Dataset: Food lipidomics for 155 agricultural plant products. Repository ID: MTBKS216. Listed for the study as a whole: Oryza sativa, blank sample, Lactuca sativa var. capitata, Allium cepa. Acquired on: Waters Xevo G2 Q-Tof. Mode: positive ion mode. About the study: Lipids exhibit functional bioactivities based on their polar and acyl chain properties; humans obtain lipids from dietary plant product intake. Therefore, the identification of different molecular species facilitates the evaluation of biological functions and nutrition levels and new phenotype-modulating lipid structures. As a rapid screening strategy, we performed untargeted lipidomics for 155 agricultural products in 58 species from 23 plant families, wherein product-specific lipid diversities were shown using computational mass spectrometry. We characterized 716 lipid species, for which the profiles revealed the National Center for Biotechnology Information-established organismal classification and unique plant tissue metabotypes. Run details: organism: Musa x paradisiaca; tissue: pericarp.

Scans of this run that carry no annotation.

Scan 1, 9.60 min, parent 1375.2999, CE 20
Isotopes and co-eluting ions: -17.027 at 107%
m/z | Intensity
--- | ---
697.6647 | 31
696.6644 | 52
424.4023 | 281
423.3972 | 999
299.2731 | 37
231.2093 | 38
219.2115 | 44
205.1946 | 37
203.1776 | 77
163.1485 | 36

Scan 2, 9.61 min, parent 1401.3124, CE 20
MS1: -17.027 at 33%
m/z | Intensity
--- | ---
722.6817 | 81
424.3987 | 257
423.3965 | 999
245.2257 | 36
219.2121 | 43
217.1884 | 36
203.1792 | 76

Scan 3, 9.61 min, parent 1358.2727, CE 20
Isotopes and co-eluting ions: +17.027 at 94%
m/z | Intensity
--- | ---
424.3992 | 249
423.3976 | 999
299.2708 | 37
219.2055 | 50
205.1951 | 39
203.1819 | 71
177.1629 | 36

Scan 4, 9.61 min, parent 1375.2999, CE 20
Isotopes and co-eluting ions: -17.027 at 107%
m/z | Intensity
--- | ---
696.6650 | 75
424.4008 | 287
423.3960 | 999
299.2711 | 52
259.2304 | 34
245.2209 | 38
219.2110 | 35
203.1776 | 84
193.1950 | 48
191.1802 | 35

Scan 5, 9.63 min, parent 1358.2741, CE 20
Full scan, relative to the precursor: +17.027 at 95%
m/z | Intensity
--- | ---
424.4006 | 350
423.3984 | 999
299.2586 | 39
245.2280 | 42
217.1943 | 67
205.1949 | 64
203.1770 | 69
193.1950 | 51
163.1465 | 39
109.0999 | 40

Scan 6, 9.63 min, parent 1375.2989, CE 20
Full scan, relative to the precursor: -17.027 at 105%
m/z | Intensity
--- | ---
696.6733 | 35
424.4003 | 316
423.3969 | 999
219.2119 | 44
217.1985 | 45
203.1780 | 40
193.1967 | 36
191.1780 | 32
163.1472 | 33

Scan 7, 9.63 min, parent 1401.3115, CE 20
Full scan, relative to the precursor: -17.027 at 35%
m/z | Intensity
--- | ---
722.6843 | 179
424.3992 | 233
423.3978 | 999
245.2240 | 71
231.2088 | 37
219.2133 | 43
205.1903 | 39
203.1772 | 57
193.1948 | 62
149.1361 | 44

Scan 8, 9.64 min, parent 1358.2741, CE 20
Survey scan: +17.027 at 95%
m/z | Intensity
--- | ---
424.4014 | 302
423.3963 | 999
299.2773 | 49
231.2083 | 34
219.2093 | 51
203.1716 | 52
191.1841 | 71
191.1698 | 46
149.1300 | 31
109.1003 | 30

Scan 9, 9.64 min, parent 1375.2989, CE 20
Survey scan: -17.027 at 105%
m/z | Intensity
--- | ---
696.6647 | 92
424.4005 | 339
423.3954 | 999
299.2716 | 56
245.2216 | 40
219.2096 | 45
205.1954 | 49
203.1729 | 48
177.1639 | 57
111.1150 | 49

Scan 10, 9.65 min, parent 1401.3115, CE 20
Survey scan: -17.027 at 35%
m/z | Intensity
--- | ---
722.6890 | 38
722.6627 | 60
424.4016 | 256
423.3963 | 999
245.2261 | 35
203.1818 | 39
193.1903 | 33
109.1010 | 47

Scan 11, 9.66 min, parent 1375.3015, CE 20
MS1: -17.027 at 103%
m/z | Intensity
--- | ---
696.6555 | 47
425.3937 | 47
424.3979 | 244
423.3946 | 999
399.3763 | 37
285.2569 | 36
203.1746 | 48
193.1934 | 36
191.1818 | 54
177.1648 | 40

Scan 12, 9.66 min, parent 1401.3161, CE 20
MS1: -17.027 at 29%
m/z | Intensity
--- | ---
723.6873 | 58
722.6935 | 87
722.6650 | 58
424.4020 | 227
423.3959 | 999
205.1913 | 42
203.1757 | 62
191.1781 | 43
177.1631 | 43
163.1509 | 55

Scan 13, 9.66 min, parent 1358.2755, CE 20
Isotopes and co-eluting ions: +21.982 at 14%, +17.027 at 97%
m/z | Intensity
--- | ---
1299.3934 | 41
424.4003 | 237
423.3974 | 999
299.2715 | 52
255.2082 | 64
229.1587 | 42
203.1799 | 96
177.1644 | 57
176.1529 | 41
123.1165 | 42

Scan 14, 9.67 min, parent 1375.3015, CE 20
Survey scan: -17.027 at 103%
m/z | Intensity
--- | ---
696.6601 | 40
424.3994 | 175
423.3987 | 999
395.3604 | 38
271.2392 | 31
203.1759 | 30
193.1944 | 39
163.1443 | 59
149.1245 | 34

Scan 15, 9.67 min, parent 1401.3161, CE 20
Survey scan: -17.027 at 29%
m/z | Intensity
--- | ---
723.6791 | 61
722.6956 | 33
722.6710 | 69
425.3940 | 62
424.4026 | 178
423.3984 | 999
299.2707 | 40
299.2496 | 36
231.2056 | 34
177.1623 | 49

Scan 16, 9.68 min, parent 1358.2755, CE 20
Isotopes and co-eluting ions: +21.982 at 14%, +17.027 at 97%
m/z | Intensity
--- | ---
679.6233 | 95
424.3987 | 766
423.4076 | 950
423.3892 | 999
409.3655 | 200
299.2708 | 196
219.2106 | 131
203.1820 | 187
193.1923 | 89
191.1793 | 110

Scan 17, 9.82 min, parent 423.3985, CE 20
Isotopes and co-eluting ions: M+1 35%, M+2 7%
m/z | Intensity
--- | ---
423.3940 | 999
203.1854 | 429
163.1495 | 410
161.1267 | 965
149.1283 | 820
139.1213 | 882
135.1194 | 664
123.1161 | 720
119.0828 | 787
107.0848 | 983

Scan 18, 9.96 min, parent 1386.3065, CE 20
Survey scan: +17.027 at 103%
m/z | Intensity
--- | ---
693.6569 | 106
410.3877 | 324
409.4247 | 53
409.3810 | 999
217.1929 | 86
201.1513 | 54
191.1733 | 51
175.1444 | 51
149.1325 | 112
125.1308 | 53

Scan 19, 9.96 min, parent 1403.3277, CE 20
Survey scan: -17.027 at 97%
m/z | Intensity
--- | ---
710.6747 | 114
694.6639 | 46
693.6560 | 132
423.3949 | 39
410.3843 | 266
409.3817 | 999
285.2491 | 63
203.1763 | 61
191.1804 | 51
189.1555 | 43

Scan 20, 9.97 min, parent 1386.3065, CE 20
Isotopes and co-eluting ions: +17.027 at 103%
m/z | Intensity
--- | ---
693.6556 | 82
411.3994 | 41
410.4009 | 59
410.3820 | 223
409.3816 | 999
409.2395 | 44
285.2527 | 59
217.1979 | 40
205.1956 | 42
191.1792 | 59

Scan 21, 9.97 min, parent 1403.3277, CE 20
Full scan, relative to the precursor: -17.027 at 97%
m/z | Intensity
--- | ---
710.6870 | 62
694.6727 | 33
693.6499 | 145
410.3877 | 260
409.3830 | 999
219.1924 | 51
217.1900 | 37
191.1758 | 35
189.1619 | 38
177.1616 | 69

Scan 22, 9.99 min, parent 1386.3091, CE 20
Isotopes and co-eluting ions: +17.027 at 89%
m/z | Intensity
--- | ---
694.6517 | 39
693.6442 | 69
410.3896 | 203
409.3828 | 999
285.2540 | 38
205.1926 | 46
203.1794 | 68
191.1733 | 60
177.1615 | 60
163.1518 | 40

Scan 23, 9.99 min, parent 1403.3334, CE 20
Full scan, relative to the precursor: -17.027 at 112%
m/z | Intensity
--- | ---
710.6854 | 60
693.6506 | 89
410.3854 | 242
409.3816 | 999
219.2092 | 50
217.1928 | 53
205.1960 | 39
203.1796 | 49
191.1898 | 48
177.1613 | 85

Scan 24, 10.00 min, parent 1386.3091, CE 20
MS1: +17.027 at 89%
m/z | Intensity
--- | ---
693.6631 | 67
410.3915 | 166
410.3735 | 83
409.3811 | 999
285.2535 | 38
203.1793 | 31
177.1640 | 51
163.1491 | 33
149.1305 | 38
107.0825 | 33

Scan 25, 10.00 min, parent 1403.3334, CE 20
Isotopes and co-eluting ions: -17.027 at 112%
m/z | Intensity
--- | ---
710.6813 | 44
694.6570 | 39
693.6770 | 48
693.6456 | 76
410.3868 | 290
409.3808 | 999
285.2580 | 52
217.1928 | 55
203.1785 | 48
177.1645 | 38

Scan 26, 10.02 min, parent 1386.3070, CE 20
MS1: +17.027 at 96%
m/z | Intensity
--- | ---
694.6618 | 51
693.6565 | 115
410.3844 | 274
409.3826 | 999
285.2556 | 50
217.1895 | 45
203.1784 | 44
191.1768 | 47
189.1622 | 45
177.1626 | 44

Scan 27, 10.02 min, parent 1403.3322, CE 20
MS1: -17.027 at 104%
m/z | Intensity
--- | ---
710.6783 | 82
693.6536 | 134
410.3844 | 241
409.3830 | 999
203.1775 | 45
191.1777 | 64
189.1654 | 45
177.1643 | 56
163.1467 | 39
149.1322 | 39

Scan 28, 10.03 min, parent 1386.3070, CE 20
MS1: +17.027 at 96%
m/z | Intensity
--- | ---
694.6610 | 42
693.6539 | 95
410.3875 | 226
409.3815 | 999
219.2099 | 63
217.1940 | 47
205.1938 | 47
203.1765 | 48
189.1648 | 50
177.1624 | 61

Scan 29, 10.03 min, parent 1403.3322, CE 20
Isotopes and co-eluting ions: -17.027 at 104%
m/z | Intensity
--- | ---
710.6767 | 98
694.6564 | 34
693.6499 | 135
410.3862 | 206
409.3806 | 999
219.2105 | 50
203.1757 | 53
191.1777 | 47
189.1653 | 34
177.1647 | 38

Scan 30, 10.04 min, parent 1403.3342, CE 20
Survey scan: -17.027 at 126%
m/z | Intensity
--- | ---
710.6827 | 63
694.6604 | 57
693.6597 | 147
410.3830 | 279
409.3827 | 999
219.2139 | 43
217.1967 | 43
203.1774 | 45
193.1931 | 50
163.1482 | 43

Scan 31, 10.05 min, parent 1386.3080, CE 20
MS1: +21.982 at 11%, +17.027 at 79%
m/z | Intensity
--- | ---
693.6518 | 117
410.3860 | 300
409.3826 | 999
245.2183 | 70
231.2108 | 45
219.2090 | 44
205.1942 | 43
203.1776 | 60
191.1783 | 47
163.1437 | 45

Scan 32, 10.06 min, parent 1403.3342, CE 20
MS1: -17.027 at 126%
m/z | Intensity
--- | ---
710.6799 | 69
693.6512 | 132
410.3965 | 87
410.3783 | 121
409.3820 | 999
299.2687 | 58
205.1949 | 47
203.1787 | 66
191.1862 | 62
175.1449 | 81

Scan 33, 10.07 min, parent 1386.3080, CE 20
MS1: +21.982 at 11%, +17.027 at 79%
m/z | Intensity
--- | ---
693.6608 | 172
410.3853 | 235
409.3824 | 999
285.2580 | 55
231.2044 | 53
205.1946 | 54
189.1638 | 52
177.1666 | 54
163.1466 | 55
149.1310 | 59

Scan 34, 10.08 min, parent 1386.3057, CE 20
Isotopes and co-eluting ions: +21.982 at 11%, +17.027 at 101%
m/z | Intensity
--- | ---
693.6417 | 109
410.3864 | 221
409.3800 | 999
353.3192 | 58
325.2848 | 65
285.2560 | 48
231.2089 | 59
191.1734 | 56
189.1583 | 49
163.1466 | 80

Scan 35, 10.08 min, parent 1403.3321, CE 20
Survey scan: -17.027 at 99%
m/z | Intensity
--- | ---
711.6771 | 40
710.6855 | 65
693.6526 | 92
410.3839 | 213
409.3826 | 999
286.2699 | 36
285.2527 | 53
193.1945 | 38
163.1491 | 35
149.1325 | 36

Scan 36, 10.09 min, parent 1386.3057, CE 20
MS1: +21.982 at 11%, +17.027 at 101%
m/z | Intensity
--- | ---
693.6578 | 110
410.3842 | 210
410.3536 | 42
409.3807 | 999
285.2550 | 64
203.1779 | 48
189.1615 | 60
177.1625 | 66
175.1434 | 92
163.1517 | 44

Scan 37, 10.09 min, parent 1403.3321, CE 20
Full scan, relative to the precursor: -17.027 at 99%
m/z | Intensity
--- | ---
1383.8823 | 49
711.6843 | 47
710.6790 | 44
694.6628 | 46
693.6721 | 46
410.3817 | 260
409.3820 | 999
285.2533 | 63
231.2078 | 60
173.1346 | 52

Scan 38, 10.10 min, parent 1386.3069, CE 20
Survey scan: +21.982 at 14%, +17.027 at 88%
m/z | Intensity
--- | ---
693.6403 | 52
410.3882 | 216
409.3817 | 999
285.2516 | 33
219.2122 | 69
191.1805 | 33
189.1646 | 55
177.1625 | 51
163.1452 | 46
149.1285 | 38

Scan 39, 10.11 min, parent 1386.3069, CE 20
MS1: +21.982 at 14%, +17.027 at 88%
m/z | Intensity
--- | ---
693.6636 | 105
410.3860 | 363
409.3831 | 999
285.2597 | 65
219.2112 | 51
205.1931 | 76
191.1801 | 62
189.1663 | 141
189.1589 | 69
149.1323 | 77

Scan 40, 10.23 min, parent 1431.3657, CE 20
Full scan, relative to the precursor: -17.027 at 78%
m/z | Intensity
--- | ---
724.7169 | 32
724.6819 | 45
424.4018 | 232
423.3979 | 999
203.1804 | 54

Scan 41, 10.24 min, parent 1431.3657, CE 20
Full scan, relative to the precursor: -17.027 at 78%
m/z | Intensity
--- | ---
724.6907 | 76
424.4013 | 358
423.3975 | 999
299.2708 | 52
203.1790 | 52

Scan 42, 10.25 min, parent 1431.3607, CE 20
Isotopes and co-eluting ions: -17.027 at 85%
m/z | Intensity
--- | ---
725.6849 | 35
724.6887 | 54
424.4000 | 258
423.3984 | 999
219.2048 | 44
203.1780 | 53

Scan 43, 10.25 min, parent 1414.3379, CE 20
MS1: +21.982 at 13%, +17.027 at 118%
m/z | Intensity
--- | ---
424.3956 | 271
423.3979 | 999
299.2740 | 43
267.2694 | 41
245.2234 | 36
219.2124 | 48
217.1942 | 34
203.1816 | 33
191.1788 | 38
177.1614 | 33

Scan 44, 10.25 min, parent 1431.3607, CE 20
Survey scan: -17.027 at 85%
m/z | Intensity
--- | ---
724.6979 | 82
424.4012 | 189
423.3971 | 999
299.2776 | 34
217.1939 | 32
203.1791 | 54

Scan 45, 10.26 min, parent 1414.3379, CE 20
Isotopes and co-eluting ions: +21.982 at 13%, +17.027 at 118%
m/z | Intensity
--- | ---
429.7065 | 51
425.4073 | 31
424.4011 | 186
423.3955 | 999
299.2740 | 35
245.2310 | 34
229.1869 | 36
203.1761 | 44
123.1107 | 69

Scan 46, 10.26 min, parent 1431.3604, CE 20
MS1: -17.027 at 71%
m/z | Intensity
--- | ---
424.4095 | 140
424.3926 | 159
423.3993 | 999
299.2754 | 45
245.2229 | 31
219.2066 | 34
217.1937 | 55
203.1783 | 54

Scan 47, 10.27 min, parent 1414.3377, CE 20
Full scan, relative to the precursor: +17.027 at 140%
m/z | Intensity
--- | ---
424.4023 | 257
423.3977 | 999
299.2726 | 46
245.2276 | 43
219.1966 | 60
203.1794 | 59
191.1828 | 31

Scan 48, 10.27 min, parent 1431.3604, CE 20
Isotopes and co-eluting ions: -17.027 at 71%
m/z | Intensity
--- | ---
424.3997 | 226
423.3974 | 999
299.2715 | 65
203.1777 | 84

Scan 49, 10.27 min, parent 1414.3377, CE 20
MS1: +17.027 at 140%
m/z | Intensity
--- | ---
424.4019 | 265
423.3980 | 999
297.2497 | 30
231.2129 | 38
219.2129 | 46
149.1385 | 31

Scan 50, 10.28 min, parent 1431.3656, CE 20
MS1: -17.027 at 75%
m/z | Intensity
--- | ---
724.6990 | 61
424.4048 | 274
423.3979 | 999
243.2111 | 31
203.1798 | 63
177.1742 | 31

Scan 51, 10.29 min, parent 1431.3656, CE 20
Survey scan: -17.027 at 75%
m/z | Intensity
--- | ---
724.6951 | 47
424.4032 | 172
424.3881 | 91
423.3973 | 999
394.4828 | 55
219.2074 | 53
217.1938 | 33
203.1785 | 46
191.1776 | 44
177.1630 | 32

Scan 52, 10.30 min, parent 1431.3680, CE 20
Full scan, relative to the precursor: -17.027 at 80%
m/z | Intensity
--- | ---
1415.2861 | 36
1285.4164 | 34
724.6995 | 82
424.4029 | 288
423.3956 | 999
367.3276 | 61
311.2660 | 34
299.2717 | 40
203.1773 | 51
149.1271 | 45

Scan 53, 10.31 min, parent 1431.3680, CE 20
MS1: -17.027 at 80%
m/z | Intensity
--- | ---
724.6910 | 109
424.4051 | 232
424.3143 | 34
423.3972 | 999
203.1804 | 90
165.1681 | 44
164.1428 | 65
